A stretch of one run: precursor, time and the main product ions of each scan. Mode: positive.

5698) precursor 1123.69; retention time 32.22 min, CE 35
strong (>30%): 1065.66 1066.66
medium (5-30%): 994.54 1067.67 1105.64 1106.66 1107.76
weak (<5%): 995.66 1037.67 1095.54

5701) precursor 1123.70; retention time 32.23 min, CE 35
strong (>30%): 1065.64 1066.62
medium (5-30%): 994.56 1067.62 1105.63 1106.63 1107.59
weak (<5%): 995.61 1037.63 1095.72

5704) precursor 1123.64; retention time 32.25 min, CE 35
strong (>30%): 1065.60 1066.60
medium (5-30%): 994.69 1067.73 1105.57 1106.64 1107.64
weak (<5%): 995.62 1095.69 1096.55

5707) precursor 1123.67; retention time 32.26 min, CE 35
strong (>30%): 1065.61 1066.65
medium (5-30%): 994.51 1067.65 1105.65 1106.63
weak (<5%): 995.51 1037.66 1095.59 1107.73

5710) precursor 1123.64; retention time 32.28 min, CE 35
strong (>30%): 1065.63 1066.65
medium (5-30%): 994.64 1067.69 1105.67 1106.69
weak (<5%): 995.67 1037.64 1038.58 1107.79

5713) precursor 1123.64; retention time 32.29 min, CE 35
strong (>30%): 1065.63 1066.59
medium (5-30%): 994.51 995.57 1067.70 1105.66 1106.66
weak (<5%): 1037.64 1095.66 1107.65

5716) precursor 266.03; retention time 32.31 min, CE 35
strong (>30%): 249.07

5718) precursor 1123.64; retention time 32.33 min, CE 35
strong (>30%): 1065.62 1066.64
medium (5-30%): 994.62 1067.60 1105.65 1106.73 1107.80
weak (<5%): 995.62 1037.53 1038.57

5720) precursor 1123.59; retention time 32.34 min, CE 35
strong (>30%): 1065.64 1066.67
medium (5-30%): 994.51 1067.76 1105.63 1106.59
weak (<5%): 995.58 1037.68 1095.58 1107.75

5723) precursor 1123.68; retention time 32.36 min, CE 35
strong (>30%): 1065.62 1066.67
medium (5-30%): 994.53 1067.68 1105.63 1106.68 1107.74
weak (<5%): 995.57 1038.68 1095.70

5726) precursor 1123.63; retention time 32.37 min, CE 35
strong (>30%): 1065.60 1066.62
medium (5-30%): 994.52 1067.61 1105.66 1106.66 1107.67
weak (<5%): 995.56 1037.65 1095.61

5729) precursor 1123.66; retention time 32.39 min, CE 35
strong (>30%): 1065.64 1066.63
medium (5-30%): 994.61 1067.69 1105.63 1106.67
weak (<5%): 995.59 1037.76 1095.68 1107.73

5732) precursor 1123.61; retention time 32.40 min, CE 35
strong (>30%): 1065.60 1066.61
medium (5-30%): 994.53 995.64 1067.75 1105.68 1106.67
weak (<5%): 1037.59 1095.63 1107.61

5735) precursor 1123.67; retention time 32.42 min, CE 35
strong (>30%): 1065.54 1066.57
medium (5-30%): 994.59 1067.70 1105.61 1106.60
weak (<5%): 863.49 995.60 1037.69 1095.56

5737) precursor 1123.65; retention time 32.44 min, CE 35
strong (>30%): 1065.59 1066.62
medium (5-30%): 994.55 1067.64 1105.61 1106.72
weak (<5%): 995.50 1037.69 1095.56 1107.75

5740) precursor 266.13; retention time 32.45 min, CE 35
strong (>30%): 249.06

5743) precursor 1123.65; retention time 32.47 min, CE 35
strong (>30%): 1065.58 1066.61
medium (5-30%): 994.60 1067.74 1105.65 1106.64
weak (<5%): 995.63 1037.62 1095.59 1107.77

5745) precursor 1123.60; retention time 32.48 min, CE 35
strong (>30%): 1065.63 1066.65
medium (5-30%): 994.58 1067.63 1095.66 1105.71 1106.65
weak (<5%): 995.58 1037.70 1107.82

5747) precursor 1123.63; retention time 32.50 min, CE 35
strong (>30%): 1065.63 1066.69
medium (5-30%): 994.65 1037.68 1067.67 1105.71 1106.65 1107.63
weak (<5%): 995.74 1038.68

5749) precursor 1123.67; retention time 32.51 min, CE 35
strong (>30%): 1065.60 1066.67
medium (5-30%): 994.56 1067.76 1105.63 1106.71
weak (<5%): 995.50 1037.74 1095.58 1107.74

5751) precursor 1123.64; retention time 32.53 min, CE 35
strong (>30%): 1065.60 1066.65
medium (5-30%): 994.54 1067.68 1105.67 1106.69 1107.79
weak (<5%): 1037.61 1038.62 1095.65

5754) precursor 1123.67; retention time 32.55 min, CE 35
strong (>30%): 1065.62 1066.56
medium (5-30%): 994.55 1067.59 1105.65 1106.65
weak (<5%): 863.43 1037.59 1095.67 1107.69

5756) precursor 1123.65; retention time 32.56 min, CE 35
strong (>30%): 1065.59 1066.63
medium (5-30%): 994.61 1067.59 1105.65 1106.63 1107.73
weak (<5%): 995.62 1037.71 1095.65

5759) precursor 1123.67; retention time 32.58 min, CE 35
strong (>30%): 1065.61 1066.58
medium (5-30%): 994.60 1067.61 1105.63 1106.67
weak (<5%): 898.54 995.57 1095.54 1107.71

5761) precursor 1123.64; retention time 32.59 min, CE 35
strong (>30%): 1065.59 1066.60
medium (5-30%): 994.66 995.61 1067.69 1105.62 1106.61 1107.76
weak (<5%): 1037.61 1095.64

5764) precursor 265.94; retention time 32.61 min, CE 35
strong (>30%): 249.02

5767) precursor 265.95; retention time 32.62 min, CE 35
strong (>30%): 249.16

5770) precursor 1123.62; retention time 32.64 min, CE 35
strong (>30%): 1065.63 1066.64
medium (5-30%): 994.54 1067.63 1105.66 1106.68
weak (<5%): 995.54 1037.69 1095.65 1107.73

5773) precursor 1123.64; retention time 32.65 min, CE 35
strong (>30%): 1065.59 1066.59
medium (5-30%): 994.63 995.64 1067.61 1105.59 1106.64
weak (<5%): 1037.61 1095.66 1107.71

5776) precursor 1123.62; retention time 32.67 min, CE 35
strong (>30%): 1065.56 1066.62
medium (5-30%): 994.60 1067.73 1105.58 1106.63 1107.71
weak (<5%): 995.65 1038.56 1095.68

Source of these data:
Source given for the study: Lotus japonicus
Instrument: LTQ-FT (Thermo Fisher Scientific)
This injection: ecotype: MG-20; tissue: stem; organism: Lotus japonicus
Project: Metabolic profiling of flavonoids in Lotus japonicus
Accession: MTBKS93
